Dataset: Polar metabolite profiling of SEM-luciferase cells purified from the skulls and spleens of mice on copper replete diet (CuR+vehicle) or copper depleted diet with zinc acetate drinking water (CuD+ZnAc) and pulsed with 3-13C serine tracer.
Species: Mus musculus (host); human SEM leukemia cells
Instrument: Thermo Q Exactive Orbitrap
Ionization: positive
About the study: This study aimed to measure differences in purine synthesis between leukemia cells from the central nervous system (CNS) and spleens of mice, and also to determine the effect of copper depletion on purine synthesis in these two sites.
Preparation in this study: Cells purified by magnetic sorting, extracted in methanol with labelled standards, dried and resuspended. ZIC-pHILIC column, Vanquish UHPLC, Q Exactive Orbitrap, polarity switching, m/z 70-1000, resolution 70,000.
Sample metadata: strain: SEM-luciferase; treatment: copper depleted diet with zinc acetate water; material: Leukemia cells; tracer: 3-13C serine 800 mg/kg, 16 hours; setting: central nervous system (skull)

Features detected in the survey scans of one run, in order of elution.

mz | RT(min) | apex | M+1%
273.246 | 3.86 | 9.5e4 | -
164.066 | 3.86 | 9.3e4 | -
238.085 | 3.88 | 1.3e5 | -
277.190 | 3.88 | 1.1e5 | -
336.296 | 3.88 | 9.0e4 | -
175.115 | 3.88 | 8.5e4 | -
774.568 | 3.88 | 7.9e4 | -
790.526 | 3.88 | 7.5e4 | -
417.986 | 3.90 | 2.5e5 | -
144.080 | 3.90 | 1.9e5 | -
176.121 | 3.90 | 1.4e5 | -
306.070 | 3.90 | 9.4e4 | -
338.144 | 3.91 | 1.0e5 | -
772.590 | 3.91 | 6.6e4 | -
282.269 | 3.93 | 2.4e5 | -
433.305 | 3.93 | 1.0e5 | -
232.077 | 3.93 | 9.9e4 | -
360.221 | 3.93 | 9.8e4 | -
98.096 | 3.93 | 9.7e4 | -
145.096 | 3.93 | 8.6e4 | -
157.060 | 3.93 | 8.4e4 | -
310.298 | 3.95 | 2.9e5 | -
414.216 | 3.95 | 1.2e5 | -
91.054 | 3.95 | 1.1e5 | -
679.397 | 3.97 | 1.1e5 | -
188.127 | 3.97 | 9.8e4 | -
354.988 | 3.99 | 2.5e5 | -
420.296 | 3.99 | 1.5e5 | -
500.971 | 3.99 | 9.7e4 | -
600.433 | 3.99 | 9.6e4 | -
254.078 | 3.99 | 8.9e4 | -
96.080 | 3.99 | 8.7e4 | -
206.101 | 3.99 | 8.3e4 | -
414.021 | 4.01 | 4.0e5 | -
315.162 | 4.01 | 1.5e5 | -
682.453 | 4.01 | 1.3e5 | -
311.210 | 4.01 | 1.2e5 | -
256.169 | 4.01 | 1.2e5 | -
128.034 | 4.01 | 1.1e5 | -
156.138 | 4.01 | 1.0e5 | -
